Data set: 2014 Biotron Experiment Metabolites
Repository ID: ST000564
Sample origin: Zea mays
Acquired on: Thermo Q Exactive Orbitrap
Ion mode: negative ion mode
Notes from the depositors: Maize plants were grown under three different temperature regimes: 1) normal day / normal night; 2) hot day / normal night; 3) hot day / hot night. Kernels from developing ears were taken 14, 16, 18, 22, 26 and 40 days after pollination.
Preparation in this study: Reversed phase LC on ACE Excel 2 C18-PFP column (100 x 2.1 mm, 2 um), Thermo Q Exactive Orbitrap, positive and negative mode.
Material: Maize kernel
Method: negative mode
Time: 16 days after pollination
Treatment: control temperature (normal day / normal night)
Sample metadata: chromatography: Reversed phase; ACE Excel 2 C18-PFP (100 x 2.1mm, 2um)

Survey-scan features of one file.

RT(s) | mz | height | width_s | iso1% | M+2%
539 | 326.9038 | 1.5e5 | 200 | - | -
539 | 261.1344 | 1.1e5 | 5 | 15 | -
539 | 200.1288 | 7.7e4 | 5 | - | -
539 | 316.8974 | 4.6e4 | 61 | - | -
539 | 388.8741 | 3.7e4 | 47 | - | -
539 | 329.1213 | 3.2e4 | 5 | - | -
540 | 176.9519 | 4.0e4 | 228 | - | -
540 | 201.1127 | 2.9e4 | 7 | - | -
541 | 199.0431 | 3.3e5 | 6 | 10 | 7
541 | 300.9026 | 6.9e4 | 183 | - | -
541 | 267.0306 | 5.3e4 | 5 | - | -
541 | 303.0972 | 4.4e4 | 5 | - | -
541 | 160.0399 | 4.4e4 | 10 | - | -
541 | 254.9270 | 1.2e5 | 259 | - | -
541 | 91.0931 | 3.1e4 | 8 | - | -
541 | 112.8631 | 2.7e4 | 6 | - | -
541 | 548.1408 | 2.4e4 | 4 | - | -
542 | 320.8859 | 6.8e4 | 119 | - | -
542 | 113.1098 | 5.5e4 | 4 | - | -
542 | 313.1297 | 3.4e4 | 6 | - | -
542 | 257.1389 | 2.7e4 | 8 | - | -
543 | 300.9322 | 3.4e4 | 214 | - | -
544 | 78.9581 | 4.7e4 | 7 | - | -
544 | 187.0610 | 3.4e4 | 7 | - | -
544 | 179.0348 | 2.7e4 | 10 | - | -
544 | 163.0399 | 3.5e4 | 6 | - | -
544 | 436.8774 | 2.5e4 | 31 | - | -
546 | 243.9463 | 7.7e4 | 239 | - | -
546 | 362.8739 | 3.0e4 | 82 | - | -
546 | 231.1234 | 2.8e4 | 5 | - | -
547 | 258.9157 | 2.2e5 | 236 | - | -
547 | 394.8888 | 8.9e4 | 200 | - | -
547 | 514.8929 | 4.5e4 | 183 | - | -
547 | 333.1104 | 3.9e4 | 4 | - | -
547 | 297.1333 | 5.2e4 | 7 | - | -
547 | 710.1899 | 3.1e4 | 16 | - | -
547 | 411.1262 | 3.0e4 | 5 | - | -
548 | 164.9478 | 9.1e4 | 334 | - | -
549 | 361.2241 | 1.1e5 | 8 | 25 | -
549 | 179.0746 | 5.3e4 | 7 | - | -
